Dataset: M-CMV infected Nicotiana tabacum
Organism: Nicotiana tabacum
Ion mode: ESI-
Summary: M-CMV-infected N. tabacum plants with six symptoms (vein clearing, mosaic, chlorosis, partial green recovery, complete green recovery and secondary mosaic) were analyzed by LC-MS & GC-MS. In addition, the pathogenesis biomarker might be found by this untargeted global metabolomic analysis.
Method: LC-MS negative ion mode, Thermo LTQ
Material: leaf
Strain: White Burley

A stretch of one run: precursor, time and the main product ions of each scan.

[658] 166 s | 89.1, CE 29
70.9 1
88.8 100

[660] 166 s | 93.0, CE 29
91.7 4
92.8 100

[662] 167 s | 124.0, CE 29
59.9 2
61.7 100
78.2 2
79.6 73
91.9 3
92.8 2
94.8 1
103.9 7
104.8 15
105.7 3
123.8 32

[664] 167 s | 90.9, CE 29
72.9 1
76.9 1
89.1 1
90.8 100

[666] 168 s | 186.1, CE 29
88.8 7
90.0 9
90.9 17
91.9 28
92.9 19
94.0 6
102.7 4
104.0 7
116.0 14
116.9 12
121.8 16
122.8 10
123.9 49
124.9 30
134.9 7
135.7 8
140.9 18
142.1 5
146.0 7
147.1 31
147.9 33
148.9 12
153.8 7
154.9 9
165.9 43
166.9 100
168.1 45
169.0 7

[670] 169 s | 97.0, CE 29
52.7 3
96.7 100

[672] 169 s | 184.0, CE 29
88.9 53
89.8 11
90.8 14
91.8 14
92.8 8
114.7 12
116.0 10
120.0 11
120.9 30
123.0 17
123.9 8
131.8 8
132.9 15
133.8 6
139.0 57
140.0 13
141.0 28
144.9 18
145.9 48
146.9 20
152.9 12
153.8 12
154.9 23
164.7 84
166.0 100
167.0 8
170.7 8
184.0 6

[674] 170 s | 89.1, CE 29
87.7 13
88.8 100

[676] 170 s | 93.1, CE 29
73.9 1
92.8 100

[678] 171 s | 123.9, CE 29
59.8 2
61.7 100
79.1 11
79.7 55
91.8 3
92.8 2
103.8 5
104.9 12
105.9 4
123.9 27

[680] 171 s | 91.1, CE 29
89.8 9
90.7 100

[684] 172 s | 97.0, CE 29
52.7 3
96.9 100

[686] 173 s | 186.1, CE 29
73.8 5
89.9 8
90.8 15
91.8 17
92.9 17
93.9 6
110.7 7
115.7 28
117.0 14
121.9 12
122.8 15
123.8 51
125.0 29
134.9 8
135.8 9
140.9 26
145.8 14
146.8 36
148.0 32
148.9 5
154.0 14
155.0 9
156.1 4
165.8 41
166.9 100
168.0 52
169.0 6
186.0 6

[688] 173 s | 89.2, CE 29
87.9 8
88.8 100

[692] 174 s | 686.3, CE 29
610.4 6
611.4 2
654.3 100
655.3 27
658.4 1

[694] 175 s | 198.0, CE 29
71.8 2
180.8 100
197.9 13

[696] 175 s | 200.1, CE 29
71.9 2
181.8 32
182.8 100
183.9 4
199.9 4

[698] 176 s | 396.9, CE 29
180.9 2
197.9 100

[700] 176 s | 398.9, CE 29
181.1 1
198.0 100
199.0 59
200.0 38

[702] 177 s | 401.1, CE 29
131.0 3
148.9 4
161.0 5
191.1 2
197.9 29
198.9 28
199.9 100
200.9 28
201.9 2
233.0 2
251.0 2
269.0 36
293.0 4

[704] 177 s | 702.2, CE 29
487.3 30
488.4 3
517.2 3
519.2 44
520.3 4
582.3 4
608.4 6
609.4 1
626.4 74
627.4 10
640.4 5
652.3 4
657.9 1
658.5 7
659.5 1
670.2 100
671.2 15
684.3 38
685.4 5

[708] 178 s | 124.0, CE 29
59.5 4
61.6 100
78.1 2
79.7 83
90.9 4
91.9 3
93.0 3
95.9 1
96.8 1
103.8 12
104.9 14
123.9 40

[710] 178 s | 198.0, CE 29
71.8 2
180.8 100
181.9 8
197.9 2

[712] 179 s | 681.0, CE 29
357.1 10
519.1 100

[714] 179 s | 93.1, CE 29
61.9 1
90.0 1
92.7 100

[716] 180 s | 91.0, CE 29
58.9 1
76.1 1
90.7 100

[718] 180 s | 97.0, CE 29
52.7 3
96.6 100

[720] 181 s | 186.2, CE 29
89.9 8
90.8 18
91.9 27
92.8 29
110.0 10
111.0 10
114.7 8
115.8 24
116.9 12
121.8 13
122.8 18
123.9 60
124.9 34
134.8 11
135.9 8
141.0 30
146.0 13
147.0 55
147.9 51
148.9 20
153.9 10
155.0 15
155.9 6
166.0 35
166.9 100
168.0 51
168.9 12
186.0 9

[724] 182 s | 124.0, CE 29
59.8 4
61.7 100
77.9 2
79.6 73
90.9 2
91.8 3
92.6 1
94.8 1
103.9 7
104.9 13
105.9 2
123.9 28

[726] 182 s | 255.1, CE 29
167.8 2
192.1 1
208.1 1
211.1 9
212.0 29
213.1 4
223.0 1
224.9 2
226.0 1
228.8 1
236.5 3
237.3 3
239.9 100
241.1 21
255.1 80

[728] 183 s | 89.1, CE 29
70.9 1
74.9 1
88.8 100

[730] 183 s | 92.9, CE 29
73.9 1
92.8 100

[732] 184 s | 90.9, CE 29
89.9 11
90.9 100

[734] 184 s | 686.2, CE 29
609.3 3
610.3 5
654.4 100
655.4 12

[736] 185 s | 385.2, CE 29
112.9 3
142.9 3
152.9 93
158.9 4
161.0 46
179.0 4
186.9 1
205.1 91
223.0 100
307.1 2

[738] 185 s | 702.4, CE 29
487.3 31
488.3 4
517.3 3
519.2 24
520.2 5
582.5 3
608.3 4
609.3 1
626.4 100
627.4 16
640.3 2
652.3 2
658.4 4
659.5 2
670.2 83
671.3 17
684.4 31
685.4 8

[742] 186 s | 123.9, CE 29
58.7 1
59.8 2
60.7 2
61.7 100
78.7 8
79.6 61
90.8 2
92.0 4
93.0 2
103.8 5
104.9 16
105.9 2
123.8 35

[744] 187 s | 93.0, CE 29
71.9 1
92.8 100

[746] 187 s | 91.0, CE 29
70.9 1
90.9 100

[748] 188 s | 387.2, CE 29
112.8 7
118.8 4
123.0 2
124.9 2
129.0 1
131.0 3
142.9 12
149.0 2
158.9 7
160.9 100
162.9 1
178.9 49
189.1 4
207.0 51
225.1 45
308.8 1
328.9 4
369.1 5

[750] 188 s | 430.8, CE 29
143.1 1
160.9 4
185.1 2
207.3 1
216.3 1
249.0 2
250.9 2
269.1 5
281.2 1
283.3 1
309.3 1
311.0 6
312.1 2
315.2 2
341.2 2
353.1 2
359.2 1
361.4 1
373.2 6
385.3 6
387.1 100
393.3 1
400.4 1
410.1 1
412.4 4
413.2 7
416.4 2

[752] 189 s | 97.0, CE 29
52.7 3
96.7 100

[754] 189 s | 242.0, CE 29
224.8 100
225.8 8

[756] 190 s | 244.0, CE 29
225.8 8
226.9 100
227.9 6

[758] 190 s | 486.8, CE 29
224.9 5
226.9 4
241.9 100
243.0 16
243.9 78
378.1 1

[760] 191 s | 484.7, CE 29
224.9 4
241.9 100
376.1 1

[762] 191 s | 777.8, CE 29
503.3 6
509.0 2
511.0 2
517.1 1
535.2 100

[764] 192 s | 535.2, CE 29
435.2 3
503.2 100
504.2 15
517.2 7
518.4 1

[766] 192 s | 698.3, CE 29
666.3 100
667.3 31

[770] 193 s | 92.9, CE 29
64.0 1
92.7 100

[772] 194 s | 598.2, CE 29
517.4 1
535.2 100
536.3 16
